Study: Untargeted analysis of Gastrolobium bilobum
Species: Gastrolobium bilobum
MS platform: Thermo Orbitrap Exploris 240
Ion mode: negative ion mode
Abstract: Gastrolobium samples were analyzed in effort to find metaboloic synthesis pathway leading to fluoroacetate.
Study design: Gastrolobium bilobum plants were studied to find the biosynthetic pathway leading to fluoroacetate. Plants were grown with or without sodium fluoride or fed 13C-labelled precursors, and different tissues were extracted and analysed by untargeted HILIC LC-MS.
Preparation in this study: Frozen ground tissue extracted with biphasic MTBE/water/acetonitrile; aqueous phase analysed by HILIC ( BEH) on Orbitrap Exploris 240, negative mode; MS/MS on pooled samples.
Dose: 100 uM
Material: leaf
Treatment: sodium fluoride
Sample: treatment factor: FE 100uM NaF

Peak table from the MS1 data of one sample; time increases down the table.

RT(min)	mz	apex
2.47	432.9841	6.5e4
2.47	145.9417	5.5e4
2.47	401.0465	5.4e4
2.47	404.8461	7.6e4
2.47	258.9159	2.2e5
2.47	320.8864	7.3e4
2.48	386.8412	1.3e5
2.48	197.8898	4.8e5
2.48	126.8810	1.2e5
2.48	189.8581	1.1e5
2.48	153.9000	8.8e4
2.48	210.9500	5.8e4
2.48	336.8588	3.9e5
2.48	136.9098	2.4e5
2.48	182.8968	2.4e5
2.48	199.8868	1.3e5
2.48	163.9288	8.7e4
2.48	188.8876	7.8e4
2.48	138.9069	7.7e4
2.48	128.8781	6.3e4
2.48	420.8878	6.1e4
2.48	191.9321	5.7e4
2.48	174.8650	5.1e4
2.49	273.9598	3.9e5
2.49	274.9562	3.6e5
2.49	294.8800	3.5e5
2.49	226.9660	2.5e5
2.49	289.9491	2.4e5
2.49	321.8991	2.3e5
2.49	130.9837	1.6e5
2.49	418.8895	1.2e5
2.49	175.9687	9.1e4
2.49	302.9136	9.0e4
2.49	450.8393	7.8e4
2.49	288.9365	7.8e4
2.49	372.8962	7.6e4
2.49	303.9122	7.1e4
2.49	227.0542	6.9e4
2.49	318.9798	6.8e4
2.49	419.8903	5.7e4
2.49	187.8888	5.7e4
2.49	246.9597	5.2e4
2.49	328.8272	5.1e4
2.49	170.8708	4.5e5
2.49	207.9186	3.9e5
2.49	235.9261	3.8e5
2.49	98.9067	1.6e5
2.49	326.8300	1.4e5
2.49	354.8914	1.3e5
2.49	285.9087	1.3e5
2.49	225.8973	1.1e5
2.49	340.9462	9.6e4
2.49	386.9395	9.3e4
2.49	239.9031	7.8e4
2.49	162.8934	6.0e4
2.49	334.8635	5.3e4
2.49	172.8679	2.7e5
2.49	224.9087	1.1e5
2.49	190.8883	8.7e4
2.49	142.8966	7.0e4
2.49	206.9727	7.0e4
2.49	335.8911	6.8e4
2.49	275.8799	6.4e4
2.49	178.9043	6.3e4
2.49	187.8610	1.7e5
2.49	162.8391	1.6e5
2.49	214.8799	6.4e4
2.50	218.9653	1.9e5
2.50	160.8421	1.3e5
2.50	310.8655	7.1e4
2.50	317.8281	2.4e5
2.50	216.9094	2.3e5
2.50	229.9370	1.8e5
2.50	314.8766	1.4e5
2.50	210.9404	1.0e5
2.50	176.9169	4.0e5
2.50	346.8142	3.9e5
2.50	187.9418	3.5e5
2.50	314.8644	2.8e5
2.50	237.8881	2.6e5
2.50	97.9595	1.6e5
2.50	198.9274	1.3e5
2.50	254.8944	1.3e5
2.50	79.9577	6.8e4
2.50	316.8611	6.1e4
2.50	280.9560	5.3e5
2.50	232.9316	3.5e5
2.50	196.8848	2.1e5
2.50	98.9643	1.9e5
2.50	289.0236	1.9e5
2.50	198.9190	1.8e5
2.50	230.9817	1.3e5
2.50	227.0597	7.4e4
2.50	164.9475	5.2e4
2.51	133.0143	1.7e5
2.51	346.9785	1.4e5
2.51	233.9300	9.3e4
2.51	262.9024	8.7e4
2.51	164.9350	8.3e4
2.51	174.9375	6.9e5
